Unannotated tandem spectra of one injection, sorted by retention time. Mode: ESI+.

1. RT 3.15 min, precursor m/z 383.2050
55.055|2%
81.070|2%
83.086|2%
84.081|2%
91.889|2%
105.070|2%
109.101|1%
126.092|8%
136.076|3%
137.097|2%
152.071|2%
164.071|59%
165.074|4%
180.102|2%
182.082|100%
183.085|6%
199.123|2%
199.149|2%
226.045|9%
237.164|2%
255.174|6%
259.144|16%
260.128|2%
273.186|2%
283.170|1%
301.180|3%
319.191|4%
329.175|2%
330.205|1%
339.032|3%
347.186|2%
349.016|2%
365.194|4%
366.229|2%
367.027|3%
383.205|71%

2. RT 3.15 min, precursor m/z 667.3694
70.066|2%
72.081|1%
86.097|3%
136.076|2%
164.071|9%
178.084|5%
180.102|5%
182.082|14%
190.084|11%
191.088|1%
202.084|3%
327.168|36%
328.172|7%
345.179|100%
345.201|1%
346.182|17%
347.184|1%
361.174|2%
362.177|1%

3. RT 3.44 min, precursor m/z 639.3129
70.066|2%
84.081|2%
86.097|5%
91.887|4%
108.081|2%
125.869|2%
126.092|3%
131.050|2%
168.102|5%
169.105|3%
180.102|10%
181.106|3%
204.940|2%
212.066|68%
213.070|5%
222.051|3%
224.066|92%
225.070|8%
291.171|2%
293.186|2%
306.908|2%
317.210|2%
337.151|7%
345.155|100%
346.159|22%
347.160|2%
362.279|2%
386.865|2%
389.145|45%
390.149|7%
409.504|2%
470.239|13%
471.242|4%
514.230|26%
515.234|9%
639.314|3%

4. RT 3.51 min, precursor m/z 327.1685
81.070|1%
93.070|1%
95.086|1%
105.070|1%
107.086|1%
119.086|1%
121.101|1%
123.081|2%
131.086|1%
146.058|1%
147.066|3%
148.074|1%
149.097|1%
184.074|2%
202.085|48%
203.087|4%
204.100|1%
273.185|1%
275.201|1%
291.196|4%
292.199|1%
309.087|1%
327.168|100%

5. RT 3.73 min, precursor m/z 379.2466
55.055|7%
67.055|8%
73.065|8%
81.070|6%
89.060|10%
95.086|6%
104.042|5%
106.951|5%
107.049|7%
118.028|6%
133.101|5%
135.081|6%
137.060|5%
145.102|5%
145.857|4%
194.118|12%
211.148|6%
254.085|12%
254.139|12%
343.192|5%
361.235|14%
362.197|6%
379.246|100%

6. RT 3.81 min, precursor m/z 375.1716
55.055|2%
72.081|2%
81.070|3%
83.086|1%
85.065|2%
86.097|1%
93.070|2%
95.086|2%
97.065|1%
107.086|3%
108.090|1%
119.086|2%
121.102|2%
133.102|2%
147.081|1%
147.117|2%
148.073|26%
149.077|2%
159.117|1%
166.086|2%
184.074|2%
190.087|2%
202.084|100%
203.088|11%
208.097|9%
236.092|4%
250.144|2%
252.124|1%
276.015|1%
298.145|1%
327.168|20%
328.172|2%
356.266|6%
357.271|1%
359.270|2%
375.172|5%

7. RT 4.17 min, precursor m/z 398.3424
98.097|1%
398.342|100%

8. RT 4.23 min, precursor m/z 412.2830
51.029|6%
64.998|6%
69.070|9%
91.887|9%
95.049|7%
99.081|8%
109.102|7%
117.070|8%
118.086|19%
119.086|9%
133.102|14%
135.117|8%
137.028|7%
137.133|7%
171.081|7%
213.163|8%
239.276|7%
354.147|8%
374.204|7%
412.283|100%

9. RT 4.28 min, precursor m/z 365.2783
66.090|19%
90.977|18%
93.070|25%
123.081|20%
123.117|18%
126.053|59%
151.075|23%
153.938|17%
164.107|28%
240.232|26%
258.126|17%
262.215|25%
307.272|53%
348.256|19%
365.281|100%

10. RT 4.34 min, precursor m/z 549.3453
120.081|1%
124.076|2%
126.092|2%
132.081|2%
134.097|21%
135.100|2%
150.092|2%
180.102|100%
181.106|11%
245.166|1%
257.165|29%
258.169|6%
305.186|3%

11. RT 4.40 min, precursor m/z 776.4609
55.055|2%
80.050|1%
83.086|2%
126.092|3%
180.102|100%
181.106|10%
192.102|2%
299.176|2%
303.171|3%
305.187|4%
306.190|1%
359.197|20%
360.200|4%
484.281|11%
485.285|5%

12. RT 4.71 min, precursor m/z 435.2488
81.070|11%
93.070|7%
95.086|3%
97.065|3%
107.086|5%
109.102|5%
121.102|5%
133.102|5%
135.117|6%
147.117|6%
149.096|4%
161.133|5%
162.136|4%
175.148|3%
213.164|5%
215.180|7%
254.899|4%
290.219|4%
365.283|4%
381.315|6%
383.293|4%
399.326|8%
417.336|5%
435.249|100%

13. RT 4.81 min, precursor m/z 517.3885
56.922|4%
62.982|4%
86.097|6%
91.888|9%
95.086|5%
121.103|4%
150.091|6%
159.117|5%
184.074|6%
209.166|5%
264.270|5%
292.323|5%
384.891|6%
487.377|10%
517.389|100%

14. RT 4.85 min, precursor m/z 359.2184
50.958|4%
56.058|3%
70.953|4%
71.078|4%
81.070|5%
81.901|4%
87.028|4%
91.887|6%
91.889|5%
95.086|7%
106.005|6%
107.086|5%
109.102|4%
139.062|4%
149.096|6%
275.271|4%
293.211|6%
359.219|100%

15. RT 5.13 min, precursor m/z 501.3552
54.962|5%
70.947|5%
81.017|6%
81.070|7%
84.053|5%
84.120|5%
87.044|5%
93.070|5%
109.101|8%
110.091|6%
131.999|5%
337.272|9%
346.692|6%
501.355|100%

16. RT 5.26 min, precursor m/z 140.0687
54.947|1%
55.946|3%
56.943|12%
58.066|1%
70.942|1%
71.941|1%
72.937|19%
74.097|54%
74.953|1%
75.100|2%
81.034|1%
88.932|1%
88.953|1%
90.948|9%
91.887|1%
96.078|1%
96.972|2%
97.969|2%
98.961|2%
98.984|2%
99.935|2%
111.969|4%
112.087|1%
112.967|6%
113.964|61%
114.089|2%
114.957|1%
116.972|6%
117.946|5%
118.943|2%
118.968|1%
121.040|1%
130.967|1%
131.975|7%
135.957|1%
140.069|100%

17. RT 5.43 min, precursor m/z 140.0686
54.947|2%
55.946|3%
56.943|12%
57.935|1%
69.045|1%
70.942|2%
72.937|21%
74.097|57%
74.953|2%
75.100|3%
81.034|1%
85.076|1%
88.952|1%
90.948|10%
91.889|1%
95.060|1%
95.086|1%
96.078|1%
96.972|3%
97.969|4%
98.961|3%
99.935|3%
111.969|7%
112.087|1%
112.967|7%
113.964|64%
114.089|2%
116.972|7%
117.946|5%
118.943|2%
118.968|1%
123.056|1%
130.967|2%
131.975|8%
135.957|2%
140.069|100%

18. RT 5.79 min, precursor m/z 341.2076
54.995|1%
58.977|1%
66.039|1%
74.986|1%
81.070|2%
91.888|3%
95.086|3%
99.080|2%
109.101|2%
121.101|2%
133.102|2%
163.076|4%
224.029|2%
226.990|2%
264.270|7%
279.232|3%
301.141|88%
302.145|12%
341.207|100%

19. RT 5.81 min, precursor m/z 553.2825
84.081|11%
95.875|4%
109.102|4%
185.038|4%
260.881|4%
341.208|4%
351.964|4%
385.939|4%
409.241|5%
452.255|4%
453.266|6%
509.257|7%
510.255|4%
510.762|4%
553.283|100%

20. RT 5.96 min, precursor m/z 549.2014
59.050|4%
64.978|20%
77.009|3%
90.977|10%
101.126|3%
145.971|3%
147.942|3%
158.965|5%
164.199|3%
191.179|3%
200.953|5%
226.951|5%
278.895|6%
312.056|3%
345.238|100%
345.259|3%
346.242|20%
352.872|4%
413.225|4%

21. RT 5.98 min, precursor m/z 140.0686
55.946|2%
56.943|7%
59.061|1%
69.045|2%
70.942|1%
71.941|1%
72.937|15%
74.097|51%
75.100|3%
81.034|1%
88.932|1%
90.948|4%
91.889|3%
95.086|1%
96.078|1%
96.972|3%
97.969|1%
98.071|2%
98.961|1%
99.935|1%
99.948|1%
111.969|2%
112.087|1%
112.967|7%
113.964|41%
114.089|2%
114.957|1%
116.972|6%
117.946|4%
118.943|1%
118.968|1%
122.072|1%
130.967|1%
131.975|4%
135.957|1%
140.069|100%

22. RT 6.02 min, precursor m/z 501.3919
51.035|4%
57.070|6%
73.874|5%
81.070|8%
83.904|5%
89.060|6%
99.003|6%
106.872|5%
119.943|6%
129.887|6%
149.097|6%
200.134|6%
270.308|7%
277.216|7%
280.953|6%
435.249|11%
501.392|100%

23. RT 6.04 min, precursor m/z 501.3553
52.017|5%
57.977|5%
91.889|7%
95.086|8%
124.058|6%
179.030|7%
188.905|6%
213.765|6%
219.247|6%
247.968|6%
262.106|7%
273.212|6%
274.807|6%
276.204|7%
316.145|6%
326.680|6%
342.821|6%
343.817|7%
371.876|6%
435.355|7%
501.356|100%

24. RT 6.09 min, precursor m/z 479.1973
69.070|1%
81.070|2%
149.096|1%
149.133|1%
165.091|45%
166.094|2%
179.107|1%
205.123|3%
317.246|1%
343.222|100%
344.226|21%
345.229|2%
427.357|1%

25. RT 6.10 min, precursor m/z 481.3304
57.070|5%
64.978|10%
71.086|3%
81.070|3%
89.060|3%
90.977|6%
91.887|6%
107.086|3%
111.117|3%
133.086|3%
158.964|4%
165.091|100%
166.094|15%
168.070|3%
184.156|3%
190.176|3%
200.953|3%
205.123|5%
210.908|3%
231.777|3%
278.896|5%
309.720|3%
313.254|3%
317.246|6%
343.221|4%
344.226|11%
345.229|9%
397.307|5%
409.451|3%
456.852|4%
481.329|64%

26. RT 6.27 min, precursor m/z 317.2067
69.070|4%
71.086|3%
81.070|5%
83.005|3%
83.086|4%
90.977|4%
91.888|6%
123.117|3%
134.823|2%
139.079|3%
146.127|3%
149.133|3%
153.855|3%
189.184|3%
194.204|3%
198.037|3%
227.192|3%
317.207|100%

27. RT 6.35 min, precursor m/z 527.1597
57.070|1%
69.070|1%
83.086|1%
90.977|13%
91.889|2%
109.101|1%
133.086|2%
158.964|3%
165.128|1%
226.952|2%
238.050|1%
243.066|1%
323.196|100%
324.199|23%
325.203|2%
371.421|1%
391.185|7%
459.170|5%
483.815|1%

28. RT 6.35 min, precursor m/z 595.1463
67.016|1%
81.070|2%
90.977|16%
104.971|2%
116.914|2%
131.175|2%
158.964|8%
171.946|2%
226.953|4%
256.139|2%
323.196|100%
324.200|27%
325.202|3%
350.658|2%
391.183|9%
433.412|2%
456.756|2%
459.173|3%
591.830|2%

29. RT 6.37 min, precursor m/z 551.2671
64.978|23%
66.048|5%
91.888|11%
95.077|5%
116.858|4%
120.147|5%
244.854|5%
293.798|5%
382.327|6%
385.103|5%
470.206|5%
472.433|5%
473.892|6%
485.361|18%
508.251|7%
509.255|10%
523.270|6%
533.432|6%
538.510|5%
551.267|100%

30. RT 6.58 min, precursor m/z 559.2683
74.961|6%
79.092|6%
88.901|6%
90.977|20%
114.984|6%
120.957|7%
226.952|7%
287.195|33%
295.789|9%
318.779|7%
337.802|9%
343.219|8%
355.184|13%
360.275|10%
414.348|8%
419.043|7%
424.106|9%
450.442|8%
456.518|8%
489.883|8%
494.548|8%
516.281|10%
559.268|100%

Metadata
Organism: Homo sapiens
Acquired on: Q Exactive
Sample: treatment: vegan diet; extract: methanol-water (1:1); material: feces; material form: aqueous; method: Q Exactive, C18 reverse phase, positive mode
Data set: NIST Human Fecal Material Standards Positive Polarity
